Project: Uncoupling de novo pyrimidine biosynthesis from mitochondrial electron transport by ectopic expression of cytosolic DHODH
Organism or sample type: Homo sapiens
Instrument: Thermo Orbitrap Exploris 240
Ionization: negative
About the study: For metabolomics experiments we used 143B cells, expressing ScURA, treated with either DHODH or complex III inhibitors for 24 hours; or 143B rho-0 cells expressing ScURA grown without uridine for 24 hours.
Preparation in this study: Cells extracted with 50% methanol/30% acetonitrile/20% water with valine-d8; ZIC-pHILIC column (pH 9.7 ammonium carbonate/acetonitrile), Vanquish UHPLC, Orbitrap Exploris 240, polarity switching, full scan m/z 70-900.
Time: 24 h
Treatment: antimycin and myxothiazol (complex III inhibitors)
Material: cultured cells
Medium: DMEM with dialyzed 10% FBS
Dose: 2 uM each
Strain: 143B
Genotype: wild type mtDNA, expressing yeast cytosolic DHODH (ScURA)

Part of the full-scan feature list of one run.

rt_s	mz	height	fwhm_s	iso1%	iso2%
561	60.993	4.0e8	4	0	-
562	60.993	4.2e8	3	0	-
562	61.997	6.5e6	4	-	-
566	356.999	4.0e6	9	9	-
567	96.970	7.5e6	14	-	-
567	61.996	7.5e6	19	-	-
567	259.022	7.0e6	9	8	-
568	60.993	4.2e8	9	2	-
569	194.946	2.5e6	13	-	-
569	112.986	2.1e6	10	-	-
570	401.060	4.0e6	8	13	-
570	303.083	3.9e6	8	-	-
572	60.993	4.2e8	3	-	-
572	60.993	4.3e8	4	-	-
573	62.997	5.5e6	36	-	-
574	60.993	4.4e8	5	-	-
574	184.986	1.9e6	10	-	-
580	96.970	4.9e6	8	-	-
582	61.997	6.7e6	4	-	-
583	60.993	4.3e8	4	0	-
585	60.993	4.3e8	4	-	-
585	191.020	4.2e6	3	-	-
588	60.993	4.2e8	7	2	-
590	96.970	4.8e6	40	-	-
590	196.895	1.8e6	4	-	-
591	60.993	4.3e8	5	-	-
591	246.062	2.5e6	8	8	-
592	191.020	2.0e7	10	7	3
592	62.997	5.5e6	20	-	-
593	96.960	3.5e6	4	-	-
594	60.993	4.5e8	7	-	-
594	112.986	1.8e6	116	-	-
595	482.961	1.1e7	10	11	5
596	60.993	4.2e8	4	2	-
598	275.017	2.4e6	11	9	-
598	372.984	2.4e6	9	-	-
599	60.993	4.0e8	4	2	-
599	194.927	1.4e7	7	-	-
599	96.960	9.2e6	8	-	-
601	60.993	4.2e8	5	-	-
604	60.993	4.2e8	7	-	-
606	191.020	6.3e6	26	-	-
609	60.993	4.2e8	4	-	-
610	481.977	3.6e6	10	10	-
611	60.993	4.5e8	8	-	-
611	338.988	2.6e6	12	-	-
612	60.993	4.3e8	8	2	-
615	60.993	4.3e8	6	2	-
618	60.993	4.3e8	3	-	-
619	62.997	5.6e6	11	-	-
620	60.993	4.3e8	10	-	-
625	62.997	5.6e6	16	-	-
628	60.992	2.0e6	8	-	-
631	61.996	7.3e6	16	-	-
634	60.993	4.5e8	8	-	-
634	174.957	1.8e6	38	-	-
637	579.027	1.2e7	9	18	5
637	60.993	4.2e8	8	-	-
637	521.983	6.4e6	11	9	3
638	60.993	4.2e8	3	-	-
640	60.993	4.3e8	4	-	-
640	62.997	5.4e6	8	-	-
641	60.993	4.2e8	3	-	-
643	60.993	4.3e8	4	-	-
648	60.993	4.4e8	12	-	-
650	62.997	5.1e6	7	-	-
653	61.997	6.4e6	4	-	-
653	62.997	5.1e6	7	-	-
656	174.957	2.4e6	16	-	-
658	60.993	4.2e8	13	-	-
662	60.993	4.3e8	9	2	-
664	60.994	3.7e6	11	-	-
667	62.997	5.3e6	30	-	-
667	174.957	4.7e6	17	-	-
669	61.997	6.5e6	3	-	-
673	60.993	4.3e8	10	-	-
674	196.895	5.2e6	3	-	-
676	320.062	4.7e6	11	-	-
677	61.996	7.2e6	18	-	-
680	60.993	4.1e8	4	-	-
682	60.993	4.3e8	4	-	-
684	60.993	4.2e8	5	-	-
685	60.993	4.5e8	8	-	-
688	174.957	8.1e6	9	-	-
693	60.993	4.3e8	7	0	1
700	61.997	6.8e6	4	-	-
702	60.993	4.3e8	8	2	1
702	196.976	2.5e6	8	-	-
704	60.993	4.3e8	6	2	-
706	174.957	1.1e7	19	-	-
707	60.993	4.2e8	4	2	1
711	173.104	1.9e6	10	-	-
714	174.957	1.2e7	8	-	-
715	60.993	4.3e8	9	0	-
715	61.997	6.9e6	6	-	-
719	60.993	4.4e8	13	2	1
719	174.957	1.3e7	7	-	-
730	60.993	4.3e8	5	2	-
730	174.957	1.4e7	11	-	-
733	60.993	4.2e8	7	-	-
734	62.997	5.3e6	13	-	-
737	61.997	6.5e6	3	-	-
739	174.957	1.4e7	14	-	-
740	60.993	4.3e8	5	2	-
746	60.993	4.4e8	6	2	1
746	61.996	7.4e6	7	-	-
754	62.997	5.0e6	4	-	-
757	60.993	4.4e8	7	-	-
760	61.997	5.8e6	4	-	-
763	60.993	4.4e8	4	-	-
767	62.997	5.4e6	8	-	-
768	60.993	4.4e8	4	-	-
768	274.882	2.5e6	94	-	-
771	61.997	6.6e6	4	-	-
775	60.993	4.4e8	8	2	1
776	60.993	4.3e8	4	2	1
778	60.993	4.4e8	8	-	-
780	196.895	7.2e6	4	-	-
780	96.970	6.4e6	4	-	-
780	116.929	6.1e6	4	-	-
780	61.988	2.6e6	5	-	-
782	61.997	6.9e6	5	-	-
783	196.939	2.0e6	105	-	-
787	61.996	7.4e6	12	-	-
788	60.993	4.2e8	4	2	-
790	60.993	4.3e8	5	2	-
794	60.993	4.3e8	11	2	1
796	350.920	6.7e6	121	-	-
798	196.939	1.8e6	15	-	-
803	60.993	4.3e8	10	-	-
803	62.997	5.3e6	4	-	-
809	60.993	4.4e8	5	0	1
809	61.997	7.1e6	6	-	-
810	526.884	2.0e6	109	-	-
811	61.996	7.3e6	19	-	-
815	548.866	1.8e6	115	-	-
818	60.993	4.3e8	8	2	-
821	60.993	4.3e8	4	2	-
822	196.939	2.0e6	26	-	-
823	174.957	1.6e7	104	2	-
824	60.993	4.2e8	4	2	1
826	60.993	4.2e8	4	-	-
829	60.993	4.2e8	4	2	-
829	61.996	6.6e6	4	-	-
831	60.993	4.0e8	5	2	-
833	60.993	4.2e8	5	2	-
835	60.993	4.2e8	4	-	-
837	60.993	4.1e8	3	-	-
839	60.993	4.0e8	4	-	-
839	62.997	4.7e6	7	-	-
842	61.996	7.3e6	22	-	-
845	60.993	4.2e8	12	-	-
845	372.902	1.9e6	130	-	-
848	60.993	4.3e8	4	-	-
850	60.994	3.6e6	9	-	-
851	62.997	5.2e6	5	-	-
852	100.986	3.0e6	5	-	-
853	60.993	4.1e8	18	-	-
855	174.957	6.0e6	7	-	-
855	184.968	3.5e6	4	-	-
855	188.939	1.9e6	4	-	-
856	62.997	4.7e6	6	-	-
856	196.939	2.9e6	24	-	-
857	140.978	6.6e6	4	-	-
857	166.957	3.1e6	4	-	-
858	122.968	1.4e7	4	-	-
858	61.996	6.3e6	5	-	-
859	162.960	3.3e7	4	-	-
859	206.950	8.6e6	4	-	-
859	196.939	2.6e6	12	-	-
862	144.975	4.1e6	6	-	-
862	140.978	1.8e7	6	-	-
862	166.957	9.4e6	6	-	-
865	100.986	2.8e7	9	2	-
866	144.975	8.6e6	11	-	-
866	61.997	4.9e6	4	-	-
867	336.900	2.5e6	17	-	-
869	140.978	2.4e7	7	-	-
869	272.922	2.7e6	20	-	-
869	760.752	2.2e6	14	-	-
869	758.753	2.0e6	12	-	-
870	228.932	1.4e8	11	-	-
870	100.986	3.0e7	4	-	-
870	184.968	2.3e7	11	-	-
870	202.953	4.9e6	21	-	-
870	613.298	3.5e6	15	-	-
871	206.950	2.2e7	13	-	-
871	166.957	1.3e7	11	3	-
871	844.719	3.3e6	15	-	-
871	652.789	2.9e6	17	-	-
871	719.262	2.3e6	15	96	-
871	838.056	2.2e6	9	-	-
871	68.089	2.0e6	9	-	-
872	122.968	3.6e7	17	-	-
872	824.725	2.3e7	16	11	4
872	685.774	1.1e7	14	15	-
872	453.849	6.6e6	15	9	-
872	791.738	6.1e6	13	17	-
872	401.369	5.3e6	17	-	-
872	654.787	5.1e6	14	8	-
872	666.280	3.1e6	13	-	-
872	707.769	3.0e6	12	-	-
872	877.707	2.7e6	13	-	-
872	246.942	2.6e6	18	-	-
872	60.992	2.3e6	6	-	-
872	813.734	2.0e6	12	-	-
872	739.258	1.8e6	11	-	-
872	732.091	1.8e6	15	-	-
873	268.924	4.7e7	21	-	-
873	718.761	1.7e7	14	13	2
873	665.778	1.6e7	15	12	-
873	579.810	9.9e6	15	12	-
873	738.756	8.3e6	13	18	-
873	754.082	3.4e6	11	-	-
873	590.814	2.3e6	12	-	-
873	767.413	2.0e6	12	-	-
873	749.761	1.9e6	14	-	-
873	860.046	1.8e6	11	-	-
873	772.244	1.8e6	12	47	-
874	400.867	1.6e8	17	5	2
874	347.885	5.8e7	17	6	-
874	440.860	5.3e7	18	-	-
874	312.914	3.8e7	20	-	-
874	188.939	3.7e7	23	-	-
874	559.814	1.6e7	14	12	-
874	166.958	1.1e7	7	4	-
874	144.975	9.9e6	9	3	-
874	484.850	5.7e6	15	-	-
874	526.828	4.4e6	17	-	-
874	683.439	3.5e6	12	-	-
874	480.852	3.2e6	18	-	-
874	96.988	2.5e6	25	-	-
875	228.932	1.5e8	10	3	2
875	334.896	1.2e8	19	4	-
875	162.960	9.1e7	22	-	-
875	294.903	7.0e7	19	3	2
875	367.881	5.8e7	16	6	-
875	612.796	4.3e7	15	8	3
875	506.832	3.5e7	17	8	5
875	546.824	2.0e7	17	-	-
875	632.792	1.4e7	14	10	-
875	368.383	5.7e6	16	64	-
875	348.387	5.3e6	15	64	-
875	601.805	3.4e6	13	-	-
875	560.316	2.7e6	12	73	-
876	60.993	3.4e8	4	-	-
876	771.743	8.9e6	13	9	-
876	80.012	5.0e6	26	-	-
876	802.740	3.0e6	13	-	-
876	789.403	2.7e6	13	-	-
876	696.779	2.4e6	12	-	-
876	643.796	2.3e6	14	-	-
876	633.294	2.2e6	15	63	-
876	442.864	1.9e6	13	-	-
876	60.993	3.6e8	5	-	-
876	314.900	6.7e6	17	-	-
876	441.863	2.6e6	19	-	-
876	686.276	2.1e6	12	-	-
876	295.405	2.0e6	15	-	-
877	60.993	3.7e8	4	-	-
878	60.993	3.9e8	4	-	-
880	620.783	2.0e6	7	-	-
881	60.993	3.8e8	5	-	-
881	166.957	9.4e6	8	-	-
881	673.766	1.8e6	7	-	-
882	408.854	5.3e6	7	12	-
882	355.872	4.6e6	7	-	-
882	375.868	4.4e6	8	-	-
882	628.770	3.4e6	8	10	6
883	60.993	3.7e8	4	-	-
883	204.913	1.3e7	4	-	-
883	456.834	6.0e6	7	6	-
883	522.806	4.2e6	7	10	9
883	562.798	2.7e6	7	-	-
884	60.993	3.8e8	3	-	-
884	416.841	1.4e7	7	4	5
884	350.869	1.2e7	8	-	-
884	138.941	5.9e6	7	-	-
885	310.877	1.3e7	9	5	9
885	182.931	3.1e6	6	-	-
886	244.906	2.0e7	10	2	7
886	95.986	3.4e6	4	-	-
886	472.808	2.9e6	7	-	-
886	538.780	2.1e6	7	-	-
886	156.952	1.9e6	5	-	-
887	60.993	3.9e8	5	-	-
887	178.934	9.3e6	11	-	-
887	432.815	5.5e6	8	5	15
887	62.997	4.7e6	33	-	-
887	72.970	2.0e6	6	-	-
888	204.913	1.5e7	6	3	8
888	326.851	7.0e6	10	4	14
888	138.941	6.4e6	13	-	-
888	366.843	4.8e6	10	4	15
888	174.957	3.2e6	8	-	-
889	260.880	9.1e6	11	3	13
889	448.789	2.8e6	11	-	-
890	60.993	3.9e8	4	-	-
890	182.931	4.0e6	6	-	-
890	72.970	3.1e6	12	-	-
890	139.975	2.5e6	6	-	-
890	382.817	2.3e6	11	-	-
890	166.957	2.1e6	5	-	-
890	220.887	1.1e7	11	2	16
890	116.960	8.2e6	13	-	-
890	342.825	2.7e6	11	5	24
890	200.942	2.5e6	13	-	-
891	60.993	4.1e8	5	2	-
891	95.986	4.9e6	13	-	-
891	160.949	3.4e6	14	-	-
891	276.854	2.8e6	10	-	-
892	60.993	4.0e8	5	2	-
892	236.861	2.5e6	9	-	-
893	60.993	3.9e8	4	2	-
895	60.993	4.0e8	5	-	-
897	60.993	3.9e8	4	2	-
899	60.993	3.8e8	6	2	-
899	100.986	5.2e6	8	-	-
903	174.957	5.9e6	8	-	-
904	60.993	4.1e8	7	0	-
905	60.993	3.9e8	3	0	-
905	228.932	1.0e7	4	-	-
905	162.960	9.7e6	4	-	-
905	100.986	5.6e6	9	-	-
905	334.896	5.1e6	4	-	-
905	400.867	4.1e6	4	-	-
905	416.841	3.8e6	8	-	-
905	350.869	3.8e6	4	-	-
905	178.934	3.5e6	4	-	-
905	268.924	2.8e6	4	-	-
905	294.904	2.3e6	4	-	-
905	312.914	1.9e6	4	-	-
905	456.834	1.8e6	4	-	-
908	60.993	3.9e8	4	-	-
913	60.993	4.1e8	8	-	-
913	174.957	6.4e6	9	-	-
914	196.939	2.4e6	17	-	-
916	228.932	2.4e6	16	-	-
918	60.993	3.9e8	4	-	-
920	60.993	3.9e8	7	2	1
921	60.993	3.9e8	6	2	1
924	60.993	3.8e8	4	2	-
926	60.993	4.0e8	9	2	-
928	196.939	1.8e6	7	-	-
930	60.994	4.8e6	9	-	-
931	174.957	7.5e6	10	-	-
934	60.993	3.8e8	4	2	-
936	60.993	4.0e8	5	1	-
938	60.993	3.6e8	4	-	-
939	60.993	4.0e8	4	-	-
940	60.993	4.1e8	4	0	-
940	174.957	8.5e6	13	-	-
942	60.993	3.9e8	5	0	-
944	60.993	4.0e8	17	0	-
944	61.996	6.9e6	27	-	-
945	196.939	2.1e6	14	-	-
948	174.957	9.7e6	6	-	-
964	60.993	3.9e8	8	2	1
968	60.993	3.8e8	6	-	-
968	196.939	2.1e6	41	-	-
974	60.993	4.0e8	8	2	1
975	174.957	1.4e7	28	-	-
976	60.993	4.0e8	4	2	1
977	60.993	3.9e8	3	2	1
980	60.993	3.7e8	4	-	-
980	174.957	1.4e7	33	-	-
984	60.993	3.9e8	4	-	-
984	62.997	4.7e6	8	-	-
986	60.993	3.9e8	4	-	-
989	60.993	4.0e8	5	-	-
992	60.993	3.9e8	4	0	1
993	61.996	6.5e6	26	-	-
994	196.939	2.0e6	19	-	-
999	60.993	4.0e8	4	2	1
1002	60.993	3.9e8	4	-	-
1004	60.993	3.8e8	4	-	-
1005	350.920	3.8e6	59	-	-
1007	60.993	3.9e8	4	-	-
1008	60.993	3.7e8	4	-	-
1010	60.993	4.0e8	7	-	-
1013	62.997	4.7e6	23	-	-
1014	60.993	3.8e8	4	-	-
1014	174.957	1.3e7	13	-	-
1021	196.939	2.2e6	32	-	-
1024	60.993	4.0e8	8	1	-
1027	60.993	3.9e8	6	2	-
1027	174.957	1.1e7	4	-	-
1027	60.009	1.8e6	200	-	-
1031	174.957	1.0e7	9	-	-
1036	60.993	4.1e8	8	-	-
1041	60.993	4.0e8	4	-	-
1041	174.957	7.5e6	8	-	-
1044	60.993	4.2e8	6	-	-
1044	196.939	1.9e6	7	-	-
1046	83.025	1.8e6	4	-	-
1047	60.993	4.2e8	3	2	1
1047	174.957	6.7e6	7	-	-
1049	116.929	3.2e6	4	-	-
1050	60.993	4.2e8	3	-	-
1055	62.997	5.7e6	9	-	-
